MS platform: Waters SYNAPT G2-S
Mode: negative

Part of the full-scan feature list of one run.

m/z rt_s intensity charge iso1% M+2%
339.916 850 1.8e2 - - -
193.917 853 2.7e2 - - -
229.913 853 2.6e2 - - -
514.786 853 2.4e2 - - -
564.769 853 1.7e2 - - -
254.927 857 5.7e2 - - -
236.930 857 4.0e2 - - -
511.852 857 2.4e2 - - -
248.903 857 2.3e2 - - -
388.805 861 2.7e2 - - -
376.882 861 2.6e2 - - -
322.907 869 3.9e2 - - -
491.805 869 1.1e2 - - -
199.941 873 2.6e2 - - -
390.896 873 1.8e2 - - -
429.832 873 1.6e2 - - -
377.855 877 2.0e2 - - -
238.930 877 1.6e2 - - -
